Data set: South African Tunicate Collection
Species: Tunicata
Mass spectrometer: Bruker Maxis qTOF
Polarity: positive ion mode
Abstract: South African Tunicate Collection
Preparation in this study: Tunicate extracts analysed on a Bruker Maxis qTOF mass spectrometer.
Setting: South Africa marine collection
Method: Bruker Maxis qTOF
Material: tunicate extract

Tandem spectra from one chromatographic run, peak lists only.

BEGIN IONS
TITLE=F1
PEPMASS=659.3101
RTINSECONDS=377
209.1107 103
293.0724 114
311.0828 131
333.1688 715
334.1709 138
348.2428 91
349.1410 999
349.1945 162
350.1406 135
351.1386 104
351.1703 123
367.1428 422
368.1464 171
385.1541 331
641.3063 140
643.2444 80
657.3672 97
659.3146 665
END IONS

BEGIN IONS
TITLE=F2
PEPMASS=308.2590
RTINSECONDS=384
111.0414 94
112.0464 84
153.0589 272
172.9997 91
181.1229 148
186.1334 85
191.1088 264
193.0835 100
209.1169 586
237.1126 999
247.0327 85
255.1232 319
263.1606 85
265.1806 177
276.1774 71
288.2580 84
293.1776 234
308.2600 174
END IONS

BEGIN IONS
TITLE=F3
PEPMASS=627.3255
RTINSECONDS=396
235.2149 46
238.2304 49
253.1181 46
277.1055 63
295.1906 106
317.1741 65
331.1517 56
333.1682 720
334.1682 226
334.2425 49
335.1812 272
336.1835 68
336.8144 51
337.1060 999
338.1086 133
369.1578 48
613.3281 82
627.3206 89
END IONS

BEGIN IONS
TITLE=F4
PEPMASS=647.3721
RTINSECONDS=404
333.1658 151
335.1813 101
335.2219 31
337.1050 999
338.1062 105
END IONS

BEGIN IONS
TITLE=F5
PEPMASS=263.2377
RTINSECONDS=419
92.0900 87
107.0837 72
122.0745 54
123.0774 110
135.1168 73
151.0879 76
163.1113 55
165.1132 74
182.1580 78
219.1781 58
220.1376 86
234.2272 62
236.1399 72
248.2142 57
261.1080 383
261.1481 105
261.2299 54
263.2379 999
END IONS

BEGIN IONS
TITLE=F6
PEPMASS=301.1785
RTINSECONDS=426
117.0695 57
135.1137 54
183.0958 32
183.1794 40
185.0873 38
187.0716 37
215.0710 44
231.1342 29
249.2599 43
258.1536 35
258.2577 36
279.0973 56
285.2313 30
297.0967 57
299.1127 31
299.1635 177
299.3498 44
301.1771 999
END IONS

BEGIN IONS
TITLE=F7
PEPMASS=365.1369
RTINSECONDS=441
109.0977 52
110.0658 35
122.0964 54
154.9479 35
157.1091 38
163.1124 33
163.1455 42
203.1035 58
207.1694 36
235.1613 37
243.0995 33
249.1942 35
253.1087 35
263.1652 30
324.8667 36
349.2121 53
363.1325 38
365.1365 999
END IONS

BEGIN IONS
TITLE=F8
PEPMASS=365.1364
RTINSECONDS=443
106.0695 27
109.1019 42
122.1060 24
153.0919 27
165.0904 28
171.0980 27
171.1163 27
207.1111 37
211.1728 24
228.1830 28
265.1552 25
301.3251 28
327.2212 27
333.7012 30
363.2485 26
363.2873 41
363.3309 43
365.1370 999
END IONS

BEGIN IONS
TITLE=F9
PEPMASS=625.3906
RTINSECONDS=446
105.0702 109
243.1213 74
279.1167 56
288.0249 87
310.2379 91
316.1656 105
333.1750 109
337.0988 180
341.2176 62
345.2061 84
345.2504 81
365.1373 132
428.2172 106
475.2206 80
519.3192 96
622.4321 59
623.3185 87
625.3934 999
END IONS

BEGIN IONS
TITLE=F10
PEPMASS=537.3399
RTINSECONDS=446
177.1210 66
184.0747 56
200.0973 86
261.1093 110
279.0596 80
279.2397 86
281.2013 68
281.2439 124
289.2076 55
301.1758 61
333.1640 99
337.1122 99
343.1772 61
359.2148 68
446.3186 90
537.3414 999
END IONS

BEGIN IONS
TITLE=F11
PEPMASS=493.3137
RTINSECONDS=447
133.9948 53
184.0707 108
212.0282 47
233.1557 46
235.1690 668
236.1707 111
237.1721 83
257.1076 47
257.1506 999
258.1535 303
259.1624 67
273.1780 69
275.1612 314
276.1591 69
281.2475 90
307.1907 75
379.2015 46
493.3137 576
END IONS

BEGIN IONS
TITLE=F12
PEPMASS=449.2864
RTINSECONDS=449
211.1623 50
216.1340 64
217.1546 72
233.1483 43
235.1642 112
257.1470 47
290.1823 94
319.0689 48
322.1837 92
333.1680 55
338.1715 55
342.2379 79
365.1346 65
428.2839 65
433.3693 68
447.1616 53
447.2350 46
449.2880 999
END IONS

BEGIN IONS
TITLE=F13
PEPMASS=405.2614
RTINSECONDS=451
155.1098 107
163.0804 56
203.1425 61
209.1839 78
210.1848 80
211.1723 107
212.1656 64
217.1587 81
223.1845 80
234.1669 81
275.0780 95
293.1361 91
299.2159 98
310.0629 130
348.2085 66
351.1399 87
402.2974 124
405.2605 999
END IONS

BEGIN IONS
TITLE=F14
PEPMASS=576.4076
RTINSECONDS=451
231.1002 82
233.1895 97
278.2186 95
293.1407 96
299.1635 999
299.2029 93
300.1643 314
301.1418 179
302.1475 104
317.1746 110
319.2321 90
331.1492 86
337.1042 178
365.1295 138
365.2004 118
557.2418 100
559.3864 153
576.4134 345
END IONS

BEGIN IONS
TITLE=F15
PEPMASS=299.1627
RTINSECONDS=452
113.0570 21
135.0352 19
146.1061 19
158.1003 19
161.0573 21
165.1542 19
220.1435 21
241.1076 19
252.2108 22
256.1407 18
256.2411 19
257.1524 60
262.2612 19
265.7446 21
279.2279 28
282.2827 23
297.1484 28
299.1627 999
END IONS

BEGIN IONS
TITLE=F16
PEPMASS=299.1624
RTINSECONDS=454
105.0367 59
137.1302 67
153.0557 61
155.0939 58
186.2268 59
205.0638 59
224.1183 58
239.2325 82
245.0766 94
257.1544 135
257.2436 73
258.1589 53
275.2552 48
277.1334 61
283.2804 57
297.1433 83
297.1852 81
299.1622 999
END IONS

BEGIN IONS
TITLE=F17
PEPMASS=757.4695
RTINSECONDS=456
184.0775 79
337.1040 56
365.1375 121
397.2459 37
421.2135 31
465.2312 34
503.1916 31
535.7720 46
587.2780 45
613.5249 41
753.5065 39
754.5086 34
757.4672 999
END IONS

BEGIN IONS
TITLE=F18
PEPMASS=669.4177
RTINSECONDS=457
184.0739 30
215.0887 11
242.0443 11
266.9683 11
299.1608 11
332.2168 12
337.1049 24
339.1057 10
355.1613 11
361.1153 12
365.1347 11
366.1414 18
375.2406 9
376.2518 12
389.2585 12
666.4611 14
667.4777 12
669.4186 999
END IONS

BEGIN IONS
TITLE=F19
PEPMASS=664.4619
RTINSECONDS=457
133.0886 141
177.1127 80
184.0739 157
233.0938 127
233.1886 193
234.1978 116
292.1846 96
322.1624 97
337.1034 185
352.2812 144
479.2960 89
597.3117 111
643.3389 86
647.4351 154
648.4327 86
661.4543 209
662.4509 100
664.4615 999
END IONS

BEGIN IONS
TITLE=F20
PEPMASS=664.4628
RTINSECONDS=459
135.1047 184
223.1609 190
233.1906 474
301.1361 154
327.1903 181
337.0989 308
343.0960 181
365.1352 679
366.1440 181
388.7782 145
389.2741 163
391.2296 148
407.1913 193
415.1894 196
493.7679 178
648.4343 214
661.4441 278
664.4612 999
END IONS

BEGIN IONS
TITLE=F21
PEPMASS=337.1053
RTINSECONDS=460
126.0519 74
145.0983 49
149.1363 104
161.0974 110
165.0930 111
203.0923 77
259.1785 102
276.2107 75
280.2611 114
299.1635 102
303.2255 58
321.2935 59
331.2172 87
335.1293 122
335.2176 142
337.1033 999
END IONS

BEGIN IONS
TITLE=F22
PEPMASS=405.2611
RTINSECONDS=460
105.0315 33
107.0488 23
108.0471 16
163.0798 12
184.0759 13
199.0932 23
205.0868 17
226.9981 15
264.1295 16
286.1347 16
293.1352 21
311.1982 15
343.2511 14
374.3064 16
389.2245 11
403.1728 14
403.2466 15
405.2620 999
END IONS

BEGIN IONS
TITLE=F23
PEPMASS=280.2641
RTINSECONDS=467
149.0235 999
150.0280 107
168.0259 30
278.2494 32
280.2644 133
END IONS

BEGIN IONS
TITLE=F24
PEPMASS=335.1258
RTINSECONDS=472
146.0989 69
221.1247 39
222.9052 53
231.1425 60
235.1720 40
257.1621 47
259.1300 36
263.2534 42
293.1698 73
305.1947 50
312.1114 58
333.0914 48
333.1655 402
333.2413 61
333.3398 40
335.1254 999
END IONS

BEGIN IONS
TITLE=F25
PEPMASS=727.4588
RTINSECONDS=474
184.0703 49
277.1851 42
317.6663 63
325.1716 61
333.1786 64
337.0983 90
365.1453 49
447.1492 55
447.2632 50
491.2784 63
724.5215 42
725.3574 45
727.4568 999
END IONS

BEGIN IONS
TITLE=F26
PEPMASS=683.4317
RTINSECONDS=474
301.1431 42
315.1793 53
337.1058 130
365.1383 82
402.2750 54
405.1681 65
407.2057 42
407.2454 35
407.2867 34
408.2464 34
421.8372 50
460.2859 42
469.3559 69
683.4324 999
END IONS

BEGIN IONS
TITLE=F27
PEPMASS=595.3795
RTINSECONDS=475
184.0752 106
214.1069 72
215.0856 81
230.1006 73
255.1378 67
297.1965 79
301.1412 299
315.1550 75
315.2331 72
317.2104 132
317.2458 85
318.1669 70
319.2045 67
337.1033 84
515.3253 73
593.3906 88
593.4247 84
595.3790 999
END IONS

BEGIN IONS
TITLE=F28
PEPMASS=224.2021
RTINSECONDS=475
60.9336 83
135.1208 95
149.1278 89
151.1125 78
151.1502 113
155.1080 105
155.1319 80
164.1438 103
165.0704 99
167.9931 79
178.1575 103
182.1922 112
192.1778 100
195.1561 83
199.1297 84
200.1019 117
222.1917 112
224.2021 999
END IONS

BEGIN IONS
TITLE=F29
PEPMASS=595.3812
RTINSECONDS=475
184.0694 71
203.1149 45
209.1921 43
243.1174 50
261.1096 47
301.1422 177
302.1396 61
315.1943 52
317.1662 47
317.2069 69
319.2229 64
320.2534 53
325.2137 47
332.2024 45
365.1440 47
376.7768 47
593.8434 43
595.3800 999
END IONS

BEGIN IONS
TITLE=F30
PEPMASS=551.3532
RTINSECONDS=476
135.1162 80
138.0003 52
184.0737 120
228.2201 54
273.1360 50
273.1830 69
291.1454 56
301.1399 289
302.1496 80
303.8608 53
314.2197 55
324.8346 57
330.1395 50
402.2191 61
529.7362 52
540.8621 88
548.3745 51
551.3573 999
END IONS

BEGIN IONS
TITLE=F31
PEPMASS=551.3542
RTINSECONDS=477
125.0002 47
184.0732 53
199.0936 73
273.1856 60
275.1963 66
283.2155 46
292.6780 47
301.1414 385
302.1423 53
341.1318 42
361.7017 49
448.2118 43
449.3367 43
449.7794 44
527.2859 53
537.4175 45
549.3900 56
551.3553 999
END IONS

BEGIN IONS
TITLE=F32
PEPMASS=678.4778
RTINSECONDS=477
125.0002 220
135.0809 213
175.0979 173
184.0719 227
222.1490 209
235.1725 231
246.1834 213
247.2051 151
248.2114 137
301.1384 162
337.1020 357
365.1390 675
397.1985 137
401.2260 245
421.2370 144
495.2118 148
661.4563 462
678.4763 999
END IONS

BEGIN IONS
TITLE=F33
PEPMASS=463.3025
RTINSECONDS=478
155.0891 82
159.0847 89
170.1057 84
182.0804 89
182.1877 87
209.1893 163
252.2069 121
253.1594 92
254.1382 91
304.9157 97
337.1668 123
348.1576 104
444.2751 88
449.2217 99
460.2591 131
460.7954 91
461.2671 123
463.3037 999
END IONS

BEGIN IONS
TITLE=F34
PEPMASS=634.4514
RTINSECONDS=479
184.0769 465
225.1946 158
255.2395 166
291.2267 197
301.1419 205
319.0503 189
333.1607 171
337.1053 400
365.1331 176
367.2220 168
375.2628 192
379.2864 152
491.2854 187
617.4254 350
618.4216 208
631.3738 166
632.4358 152
634.4514 999
END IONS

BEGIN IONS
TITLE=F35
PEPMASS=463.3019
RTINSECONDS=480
149.0342 40
156.0732 54
186.0843 68
196.0767 40
209.1892 142
210.1945 46
231.1704 46
243.1749 70
252.1571 43
275.0548 40
278.1839 39
283.1818 41
309.0376 40
378.2101 53
401.8839 52
429.2997 39
461.2611 44
463.3026 999
END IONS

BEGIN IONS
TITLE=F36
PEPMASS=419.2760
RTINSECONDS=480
91.0547 54
111.0806 44
145.0959 46
152.1900 55
169.0968 47
177.0159 50
199.1043 54
209.1902 963
210.1937 360
211.1703 51
211.1982 44
272.1403 55
333.1652 49
341.2639 53
400.3088 61
404.3476 56
417.2564 60
419.2755 999
END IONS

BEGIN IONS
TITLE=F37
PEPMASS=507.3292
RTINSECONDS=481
127.0339 24
142.0605 28
155.0676 21
184.0740 20
227.1175 27
237.2176 21
243.1229 20
249.1816 18
297.1911 22
301.1420 180
302.1429 41
364.2323 18
365.3076 19
385.1494 19
421.2167 36
429.2750 20
436.2337 18
507.3290 999
END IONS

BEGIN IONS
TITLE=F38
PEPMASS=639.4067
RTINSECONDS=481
184.0720 20
199.0903 22
209.1912 20
291.2437 22
302.1401 24
303.1400 25
333.1636 22
337.1108 29
365.1390 25
375.2112 22
382.2160 21
436.3017 20
479.3395 20
483.3625 19
553.3016 24
636.4510 26
637.3990 20
639.4076 999
END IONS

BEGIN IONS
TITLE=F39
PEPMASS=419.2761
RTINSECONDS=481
92.0594 38
111.0828 40
113.0950 53
149.0245 38
189.0877 40
200.1215 39
208.9439 37
209.1496 79
209.1911 999
210.1935 176
215.1966 45
231.1757 38
233.1727 44
237.1618 38
284.1565 41
284.1934 37
293.1425 75
419.2781 830
END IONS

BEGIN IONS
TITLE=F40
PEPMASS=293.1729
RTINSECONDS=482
92.0289 47
107.0908 40
111.0415 44
140.1039 57
149.1333 47
165.1669 47
181.0450 57
232.1898 44
237.1098 56
243.1842 47
249.1799 60
267.1958 69
269.1967 41
275.2012 50
275.2411 42
291.1843 86
291.2591 75
293.1720 999
END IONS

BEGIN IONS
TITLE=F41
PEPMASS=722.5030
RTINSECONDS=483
133.0834 242
167.8487 160
247.2058 126
292.2220 140
293.1781 179
337.1102 177
361.2785 148
374.1753 143
375.2556 172
445.1849 145
466.3845 106
479.2829 152
527.2305 148
705.4837 174
719.3640 111
719.4827 181
720.4919 140
722.5013 999
END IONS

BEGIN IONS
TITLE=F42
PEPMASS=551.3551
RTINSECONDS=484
95.0868 15
111.0415 24
142.0601 12
155.0729 12
156.0751 22
170.0936 13
199.0935 26
200.0962 13
244.1310 13
253.1687 12
271.1509 21
283.2196 12
293.1803 13
301.1454 18
303.1420 16
425.2155 17
465.2437 29
551.3561 999
END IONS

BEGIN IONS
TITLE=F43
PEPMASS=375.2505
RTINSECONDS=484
102.9607 61
113.1014 97
129.0277 57
184.0985 61
190.0528 61
234.2307 55
234.8186 57
242.1463 59
267.2218 59
325.1857 69
341.2659 94
344.2165 60
355.2587 56
355.3026 85
373.2176 63
373.2545 80
373.3081 109
375.2501 999
END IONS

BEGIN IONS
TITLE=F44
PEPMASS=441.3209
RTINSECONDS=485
121.0657 49
133.0905 50
165.0673 42
205.1920 49
209.1183 54
209.1898 66
219.1679 61
221.1411 41
231.1724 999
232.1765 225
233.1800 42
235.1672 48
249.1805 123
250.1862 69
315.1812 169
316.1822 137
403.2246 64
441.3225 108
END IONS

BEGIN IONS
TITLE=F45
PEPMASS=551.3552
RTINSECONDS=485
155.0660 19
177.1151 14
186.0863 17
199.0945 18
200.1033 15
209.1916 31
287.1499 17
293.1700 13
315.1916 24
331.1697 16
337.0994 14
345.2326 17
404.7639 13
425.2164 17
465.2481 52
479.2635 17
549.4100 14
551.3555 999
END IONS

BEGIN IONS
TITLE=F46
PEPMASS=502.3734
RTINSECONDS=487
109.1039 70
126.0474 76
209.1926 328
211.0421 68
221.1422 87
247.2164 81
255.1791 72
261.1867 71
291.2347 98
293.1726 999
293.2387 158
294.1751 251
309.2196 68
359.2085 100
396.2784 101
485.3493 385
486.3519 128
502.3801 299
END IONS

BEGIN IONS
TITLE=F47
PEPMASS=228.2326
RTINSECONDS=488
102.0909 55
135.1198 55
141.0703 41
151.0476 68
171.1087 40
187.9585 57
191.1788 45
196.1186 64
204.0911 58
209.1553 83
209.1905 89
210.1733 61
213.1562 51
226.2247 48
228.2323 999
END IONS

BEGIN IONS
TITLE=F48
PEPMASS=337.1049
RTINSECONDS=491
123.0776 122
133.1722 78
153.1042 79
161.1004 78
163.1522 73
202.0818 78
249.1491 71
277.0883 63
291.2358 98
293.1709 112
294.1691 64
306.2345 65
321.2696 93
334.2865 87
335.1843 73
335.2222 129
335.2872 125
337.1049 999
END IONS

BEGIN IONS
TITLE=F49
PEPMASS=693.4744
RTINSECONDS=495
184.0710 75
301.1546 54
315.6809 95
337.0964 52
337.1750 55
341.1389 96
342.2639 76
364.2212 76
376.2433 67
379.1931 54
385.2523 117
401.2294 55
445.2691 78
463.2234 78
673.2556 79
693.4760 999
END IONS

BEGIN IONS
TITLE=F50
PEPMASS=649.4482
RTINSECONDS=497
123.1261 77
149.0003 77
184.0747 174
251.1825 82
333.1690 148
337.1037 241
338.1086 86
376.2483 120
377.2534 101
379.2062 107
383.8433 75
429.2012 81
507.2848 85
527.2858 80
578.4490 80
646.4860 68
647.4804 106
649.4500 999
END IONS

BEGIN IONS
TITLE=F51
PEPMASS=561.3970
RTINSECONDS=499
150.9733 40
247.2112 40
254.1130 58
277.2149 42
297.2439 72
309.2841 47
323.2519 80
332.1230 42
337.1093 75
337.1996 46
338.1071 68
369.7190 40
438.9677 47
450.2480 41
503.3956 40
543.3923 41
558.4560 45
561.3970 999
END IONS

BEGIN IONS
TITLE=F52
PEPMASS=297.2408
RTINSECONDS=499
109.1031 36
136.1146 60
140.0641 24
152.0873 24
166.0835 24
225.1146 23
235.2436 38
239.2005 37
249.2386 37
256.1812 32
262.2101 28
267.1963 25
277.1761 25
277.2520 32
281.2471 42
294.2823 30
295.2862 145
297.2416 999
END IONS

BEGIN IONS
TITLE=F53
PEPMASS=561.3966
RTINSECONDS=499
182.1997 28
184.0739 51
240.1980 41
242.2613 31
269.2907 43
297.2407 126
298.2419 33
309.2726 32
321.2346 36
323.2525 28
331.1525 32
331.2249 34
335.1758 24
337.1052 102
337.2349 32
408.8961 29
420.2666 29
561.3982 999
END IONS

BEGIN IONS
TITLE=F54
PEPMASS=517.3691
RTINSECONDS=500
209.1225 25
223.2046 65
243.1226 25
293.1748 56
293.2442 92
294.1749 53
294.2547 37
295.1730 42
295.2226 45
297.2393 507
298.2412 99
300.2045 25
309.2811 31
370.7370 24
414.2380 25
484.3346 25
515.3055 37
517.3700 999
END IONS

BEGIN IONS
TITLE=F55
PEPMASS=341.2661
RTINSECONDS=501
103.9258 26
145.1009 39
163.0750 31
179.1353 25
187.7871 27
213.1219 31
240.1549 27
303.2688 35
313.2550 31
321.2776 30
322.2823 33
324.2619 32
325.2260 25
337.1876 26
339.1186 33
339.1786 46
339.2396 33
341.2672 999
END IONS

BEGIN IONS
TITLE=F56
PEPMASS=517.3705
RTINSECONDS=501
223.2045 84
233.1581 46
234.0761 37
292.2665 31
293.1765 66
293.2457 97
294.2794 46
295.1712 31
295.2215 40
297.2409 999
298.2442 171
299.2360 44
309.2071 36
309.2726 61
315.1780 33
369.7614 30
517.3713 946
END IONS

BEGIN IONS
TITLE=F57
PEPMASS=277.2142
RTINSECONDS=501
126.0662 86
137.0979 177
140.1139 74
149.0242 999
149.0995 79
150.0306 88
177.0889 96
195.0811 77
203.1465 85
221.2342 85
225.0816 82
252.2059 122
254.1734 83
262.1684 93
263.7132 82
264.2075 100
275.1132 86
275.2672 74
END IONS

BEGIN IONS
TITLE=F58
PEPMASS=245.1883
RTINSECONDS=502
141.0638 84
149.0637 65
177.1335 57
187.1146 48
187.1447 48
189.0894 62
206.1420 77
228.1463 72
230.1490 121
243.1376 57
243.1767 361
245.1877 999
END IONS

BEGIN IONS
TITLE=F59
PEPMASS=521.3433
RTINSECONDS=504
119.0836 74
142.0572 76
200.1043 70
205.1262 75
223.2038 168
256.2121 69
297.2382 807
298.2434 265
299.0571 76
301.1400 131
301.2166 70
302.1373 94
311.1630 74
319.1561 72
394.2373 80
473.2234 71
518.3759 72
521.3413 999
END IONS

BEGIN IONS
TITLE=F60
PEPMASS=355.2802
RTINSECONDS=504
109.1007 67
123.1142 69
137.1323 84
179.0388 75
182.1116 154
207.1908 74
229.0816 75
231.1391 75
243.1001 74
283.1878 69
313.2950 65
331.3034 192
332.3092 101
335.2916 101
336.3235 163
338.3447 133
340.3474 63
355.2820 999
END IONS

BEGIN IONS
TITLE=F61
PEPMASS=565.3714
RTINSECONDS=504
209.1842 102
244.1307 84
266.1700 82
288.1595 76
295.1492 80
297.2402 239
298.2379 103
301.6697 80
311.2591 96
321.2345 76
357.2777 107
385.2151 88
393.2073 130
420.7913 77
562.3679 93
563.3301 90
563.3757 90
565.3698 999
END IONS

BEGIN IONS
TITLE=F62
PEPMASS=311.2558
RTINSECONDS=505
109.0688 40
125.0954 40
135.1192 41
153.0551 124
153.0905 43
181.0495 59
191.1039 67
209.1163 149
211.1311 45
237.1112 252
255.1280 111
291.2739 58
292.2804 46
293.1688 81
309.1988 119
309.2380 133
309.2736 162
311.2545 999
END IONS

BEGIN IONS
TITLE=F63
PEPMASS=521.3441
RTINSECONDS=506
124.1142 47
184.0811 75
223.2064 75
231.0634 40
239.1933 40
287.1532 50
289.2306 40
297.2412 999
298.1160 41
298.2403 270
299.2498 93
301.1399 47
301.2113 46
345.2386 45
408.2554 40
502.4082 42
519.5085 40
521.3394 538
END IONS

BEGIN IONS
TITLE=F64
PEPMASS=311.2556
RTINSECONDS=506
111.0417 59
127.0383 57
179.1401 57
183.1471 55
191.1006 75
199.0312 58
209.1165 159
221.2395 57
237.1108 344
238.1124 55
253.2129 89
255.1247 139
265.1515 55
265.7023 59
291.2618 83
309.2341 155
309.2705 133
311.2553 999
END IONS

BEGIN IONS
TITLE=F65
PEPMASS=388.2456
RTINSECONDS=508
149.0251 146
167.1071 66
173.1356 113
181.0524 52
184.0739 227
224.1242 72
239.2031 62
246.1924 71
267.1807 55
276.1238 47
277.1333 110
361.7654 80
369.2334 47
370.2887 60
385.2917 136
386.3186 179
388.2459 999
END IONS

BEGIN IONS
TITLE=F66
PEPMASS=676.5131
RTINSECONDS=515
148.1146 37
184.0762 61
221.0681 36
230.1819 34
276.1224 120
277.1256 41
305.8260 37
311.2574 143
312.2556 35
322.1837 36
337.1046 44
362.3442 34
365.1418 41
366.1516 40
388.2460 999
389.2486 279
390.2679 49
391.2478 48
END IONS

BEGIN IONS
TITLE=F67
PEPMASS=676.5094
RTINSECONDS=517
184.0739 97
194.1148 138
276.1206 89
311.2553 207
312.2602 80
337.1024 116
365.1311 91
366.1439 88
378.2479 72
388.2461 999
389.2518 206
397.2424 84
459.2039 77
520.9066 77
542.8153 75
598.7657 74
659.4095 71
674.3716 76
END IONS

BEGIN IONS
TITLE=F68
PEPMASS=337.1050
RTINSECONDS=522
150.0928 108
150.1304 73
151.1129 48
151.1565 65
181.1165 68
223.2084 68
239.1072 62
275.2563 69
279.2289 63
317.2944 48
318.2706 53
321.2833 67
323.2430 62
324.2126 54
335.1269 62
335.1820 86
335.2600 114
337.1059 999
END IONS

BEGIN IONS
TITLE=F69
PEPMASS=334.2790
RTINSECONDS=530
119.0826 427
125.0629 410
149.0592 999
149.0979 401
167.1151 487
189.9512 512
237.2258 418
274.1550 487
291.2639 581
295.3145 376
296.2747 487
312.2096 598
317.2809 452
321.7625 564
331.1868 546
332.2474 512
332.2958 991
332.3320 854
END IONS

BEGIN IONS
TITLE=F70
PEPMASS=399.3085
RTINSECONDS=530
123.1193 73
131.0825 62
133.1054 50
145.1004 60
146.1108 72
169.1083 64
173.0989 72
181.1019 57
224.1360 51
283.1949 77
318.7550 51
337.2543 55
351.2671 105
379.2980 107
382.2274 53
390.7848 55
397.3115 172
399.3088 999
END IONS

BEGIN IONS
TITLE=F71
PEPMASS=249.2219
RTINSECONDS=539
109.0637 62
111.0803 77
119.0887 44
120.0820 47
122.1129 45
123.0795 67
135.1178 52
136.1120 62
139.1380 61
151.1125 90
165.1265 61
181.1584 65
193.1193 59
195.1760 46
203.1360 69
207.1767 93
247.2079 108
249.2228 999
END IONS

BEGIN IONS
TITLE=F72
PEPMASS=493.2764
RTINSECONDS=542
237.2211 191
259.2044 999
260.2079 155
277.2135 64
493.2756 33
END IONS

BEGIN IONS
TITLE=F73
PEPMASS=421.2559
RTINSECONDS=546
111.9412 65
121.0626 52
123.1157 76
151.1198 53
153.0520 136
171.1344 109
211.1171 54
226.1984 52
266.1339 55
270.2308 39
303.2232 60
337.2228 41
360.8925 59
402.3340 61
419.2351 72
419.2715 74
419.3183 83
421.2550 999
END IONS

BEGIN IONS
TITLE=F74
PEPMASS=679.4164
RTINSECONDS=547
143.0286 48
163.1159 40
184.0743 60
185.0821 46
204.0797 71
279.1819 38
321.2778 56
333.1612 70
353.2695 52
377.2285 45
388.7683 39
413.2683 35
421.2501 54
529.1184 42
615.5745 41
619.5828 45
677.4891 103
679.4152 999
END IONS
